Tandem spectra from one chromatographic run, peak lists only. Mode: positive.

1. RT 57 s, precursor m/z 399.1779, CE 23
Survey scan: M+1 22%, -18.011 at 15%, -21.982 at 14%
dominant [above 50% of base peak]: 399.177
minor [5-20%]: 202.066, 260.057
trace [below 5%]: 52.945, 88.978, 117.091

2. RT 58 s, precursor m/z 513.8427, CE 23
dominant [above 50% of base peak]: 64.382, 67.564, 73.372, 75.923, 80.660, 82.633, 82.782, 148.001, 326.608, 384.142

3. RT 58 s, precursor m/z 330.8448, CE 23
dominant [above 50% of base peak]: 56.597, 73.508, 81.618, 83.168, 84.694, 97.637, 119.772, 151.504, 248.728

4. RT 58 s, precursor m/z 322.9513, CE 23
dominant [above 50% of base peak]: 90.142, 171.197

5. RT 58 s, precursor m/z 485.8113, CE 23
dominant [above 50% of base peak]: 96.069, 133.940, 198.993, 231.258, 266.889, 457.154

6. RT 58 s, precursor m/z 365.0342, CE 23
dominant [above 50% of base peak]: 67.873, 82.818, 88.388, 180.487, 238.902

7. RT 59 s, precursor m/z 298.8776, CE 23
dominant [above 50% of base peak]: 71.090, 135.823, 187.849, 200.955, 216.972, 239.198, 280.154

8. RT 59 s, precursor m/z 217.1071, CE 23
dominant [above 50% of base peak]: 217.107
major [20-50%]: 155.071
minor [5-20%]: 54.952, 80.103, 191.011, 202.156

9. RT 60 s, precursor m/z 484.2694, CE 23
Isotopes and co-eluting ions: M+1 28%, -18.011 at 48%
dominant [above 50% of base peak]: 77.964, 78.880, 154.949, 188.825, 253.743, 266.044, 268.846, 338.268, 484.275

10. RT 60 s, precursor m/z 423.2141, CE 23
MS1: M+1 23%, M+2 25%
dominant [above 50% of base peak]: 423.214
minor [5-20%]: 51.946, 77.092, 103.923, 151.040, 161.848, 294.260

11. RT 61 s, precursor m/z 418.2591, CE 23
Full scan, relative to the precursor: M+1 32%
dominant [above 50% of base peak]: 57.939, 60.934, 91.944, 189.773, 190.169, 202.089, 209.203

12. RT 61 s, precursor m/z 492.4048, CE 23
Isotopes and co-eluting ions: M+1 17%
dominant [above 50% of base peak]: 54.898, 88.978, 202.066, 240.229, 243.259, 487.700

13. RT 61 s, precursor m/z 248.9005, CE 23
dominant [above 50% of base peak]: 78.010, 202.089, 248.900
major [20-50%]: 56.061

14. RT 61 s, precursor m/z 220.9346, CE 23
dominant [above 50% of base peak]: 90.977
major [20-50%]: 55.070, 58.089, 180.158

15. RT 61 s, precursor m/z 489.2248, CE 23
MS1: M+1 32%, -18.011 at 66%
dominant [above 50% of base peak]: 489.225
major [20-50%]: 202.066, 418.995
minor [5-20%]: 98.102, 104.884, 361.177, 445.047, 446.001, 448.681

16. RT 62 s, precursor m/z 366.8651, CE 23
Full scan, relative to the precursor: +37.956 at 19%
dominant [above 50% of base peak]: 50.975, 51.022, 59.008, 220.934

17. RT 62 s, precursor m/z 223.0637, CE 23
dominant [above 50% of base peak]: 223.063
minor [5-20%]: 55.915, 57.945

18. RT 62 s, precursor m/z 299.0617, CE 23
dominant [above 50% of base peak]: 94.952, 179.786, 257.824, 299.062

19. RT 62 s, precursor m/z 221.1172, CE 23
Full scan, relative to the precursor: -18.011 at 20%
dominant [above 50% of base peak]: 221.117
major [20-50%]: 90.977
minor [5-20%]: 88.978, 111.046, 204.223

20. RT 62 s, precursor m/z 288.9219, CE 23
dominant [above 50% of base peak]: 90.977, 220.935
minor [5-20%]: 124.117

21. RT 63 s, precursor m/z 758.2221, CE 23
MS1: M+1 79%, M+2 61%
dominant [above 50% of base peak]: 299.062, 503.107
major [20-50%]: 281.051, 355.070, 359.029, 415.037, 429.088
minor [5-20%]: 80.948, 107.967, 167.056, 202.066, 221.085, 225.043, 239.095, 295.102, 324.340, 341.020, 362.151, 653.295, 758.225
trace [below 5%]: 163.952

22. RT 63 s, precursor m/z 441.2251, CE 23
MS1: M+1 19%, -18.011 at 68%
dominant [above 50% of base peak]: 441.225
minor [5-20%]: 99.878, 147.891, 197.822, 325.714

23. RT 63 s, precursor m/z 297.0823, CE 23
dominant [above 50% of base peak]: 67.995, 89.980, 155.937, 202.979

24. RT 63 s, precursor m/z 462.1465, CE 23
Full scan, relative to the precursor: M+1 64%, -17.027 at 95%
dominant [above 50% of base peak]: 67.574, 71.051, 72.711, 82.854, 88.472, 110.344, 112.022, 130.746, 186.396, 307.627

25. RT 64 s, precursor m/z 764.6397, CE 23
dominant [above 50% of base peak]: 764.639
minor [5-20%]: 80.948, 102.128, 248.954, 515.267, 623.610, 661.694, 681.960
trace [below 5%]: 95.925, 146.100, 746.291

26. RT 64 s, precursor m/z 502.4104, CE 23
dominant [above 50% of base peak]: 299.062
major [20-50%]: 80.071, 261.749, 378.059, 415.037, 462.339, 475.318

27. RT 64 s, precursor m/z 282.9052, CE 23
dominant [above 50% of base peak]: 62.893, 63.921

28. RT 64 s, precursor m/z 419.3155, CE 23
dominant [above 50% of base peak]: 131.885, 183.014, 202.065, 304.984

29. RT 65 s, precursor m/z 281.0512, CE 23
dominant [above 50% of base peak]: 103.140, 281.051
major [20-50%]: 137.897, 198.768

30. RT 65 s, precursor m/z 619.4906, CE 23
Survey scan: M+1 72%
dominant [above 50% of base peak]: 619.489
minor [5-20%]: 153.843, 305.295, 336.395, 419.262, 431.189

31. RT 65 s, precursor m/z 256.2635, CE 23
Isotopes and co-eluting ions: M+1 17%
dominant [above 50% of base peak]: 256.264

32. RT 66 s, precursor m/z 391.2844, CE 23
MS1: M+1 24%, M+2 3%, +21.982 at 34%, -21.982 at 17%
dominant [above 50% of base peak]: 55.447, 55.836, 56.445, 73.241, 75.148, 77.859, 118.397, 234.249, 306.621, 307.494

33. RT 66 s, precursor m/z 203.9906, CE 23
dominant [above 50% of base peak]: 203.990
minor [5-20%]: 69.969, 175.996

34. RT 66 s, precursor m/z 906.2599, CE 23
dominant [above 50% of base peak]: 107.966, 118.083, 144.094, 198.902, 493.379, 798.619

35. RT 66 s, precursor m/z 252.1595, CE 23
dominant [above 50% of base peak]: 252.159
minor [5-20%]: 103.877, 140.861, 193.070

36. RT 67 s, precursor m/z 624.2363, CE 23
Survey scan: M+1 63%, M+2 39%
dominant [above 50% of base peak]: 221.085, 239.094, 295.103, 369.122
minor [5-20%]: 93.091, 153.180, 171.071, 225.043, 262.143, 281.102, 299.060, 323.318, 577.752

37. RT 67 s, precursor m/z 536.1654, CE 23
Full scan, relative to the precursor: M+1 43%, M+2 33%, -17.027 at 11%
dominant [above 50% of base peak]: 299.062
major [20-50%]: 281.051, 415.036, 503.109
minor [5-20%]: 73.990, 149.045, 167.055, 214.172, 238.099, 452.326

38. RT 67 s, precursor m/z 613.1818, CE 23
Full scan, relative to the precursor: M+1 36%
dominant [above 50% of base peak]: 356.070, 357.068, 358.067
major [20-50%]: 99.947, 108.845, 194.940, 264.168, 355.071, 416.475, 417.032, 479.932, 613.181

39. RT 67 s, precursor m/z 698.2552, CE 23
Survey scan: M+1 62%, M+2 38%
dominant [above 50% of base peak]: 221.085, 239.095, 295.103, 369.121
major [20-50%]: 109.999, 120.978, 164.930, 167.055, 208.188, 224.820, 225.044, 299.061, 512.232

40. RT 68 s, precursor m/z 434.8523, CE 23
dominant [above 50% of base peak]: 149.040, 165.148, 326.923, 374.431

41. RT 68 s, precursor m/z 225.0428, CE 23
dominant [above 50% of base peak]: 225.043
major [20-50%]: 127.974, 187.164, 202.782, 217.991

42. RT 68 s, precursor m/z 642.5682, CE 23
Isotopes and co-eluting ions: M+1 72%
dominant [above 50% of base peak]: 80.948, 88.978, 185.011, 290.190, 313.844, 330.063, 391.100, 391.468, 621.781

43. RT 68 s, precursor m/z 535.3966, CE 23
dominant [above 50% of base peak]: 299.062, 535.395
major [20-50%]: 281.051, 415.036, 503.108
minor [5-20%]: 74.059, 283.165, 328.828, 399.876

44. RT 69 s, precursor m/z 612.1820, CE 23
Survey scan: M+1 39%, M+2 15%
dominant [above 50% of base peak]: 357.069, 358.070, 359.066, 397.332, 425.362, 453.392
major [20-50%]: 83.976, 195.945, 230.844, 264.764, 266.999, 341.270, 379.091, 456.861, 512.583, 516.780, 557.340

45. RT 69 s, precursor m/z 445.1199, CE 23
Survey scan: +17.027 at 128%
dominant [above 50% of base peak]: 359.028
major [20-50%]: 127.128, 173.117, 174.137, 333.282, 341.017

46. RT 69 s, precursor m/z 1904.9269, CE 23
dominant [above 50% of base peak]: 157.831, 177.725, 389.931, 400.740, 731.519, 893.794

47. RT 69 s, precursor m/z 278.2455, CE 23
dominant [above 50% of base peak]: 278.245
major [20-50%]: 89.935, 188.799, 226.112, 251.736

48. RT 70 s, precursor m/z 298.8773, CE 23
dominant [above 50% of base peak]: 67.081, 77.111

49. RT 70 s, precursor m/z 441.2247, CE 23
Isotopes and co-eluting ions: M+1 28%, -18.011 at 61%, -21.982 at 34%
dominant [above 50% of base peak]: 54.150, 81.528, 88.978, 138.911, 282.103, 282.671

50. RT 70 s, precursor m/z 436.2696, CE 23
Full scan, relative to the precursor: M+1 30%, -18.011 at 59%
dominant [above 50% of base peak]: 96.900, 190.119, 202.089, 413.235
major [20-50%]: 93.857, 96.905, 146.862, 285.074

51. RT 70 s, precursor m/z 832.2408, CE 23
dominant [above 50% of base peak]: 355.070
major [20-50%]: 202.089, 299.061
minor [5-20%]: 88.878, 95.062, 221.084, 239.095, 266.864, 281.053, 359.930, 384.035, 482.770, 725.524

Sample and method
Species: Homo sapiens
MS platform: Thermo Orbitrap Exploris 240
Material: cultured fibroblast cells
Treatment: HCMV infection (TB40/E-GFP)
Time: 72 hours post infection
Strain: HFF-hTERT fibroblasts
Sample: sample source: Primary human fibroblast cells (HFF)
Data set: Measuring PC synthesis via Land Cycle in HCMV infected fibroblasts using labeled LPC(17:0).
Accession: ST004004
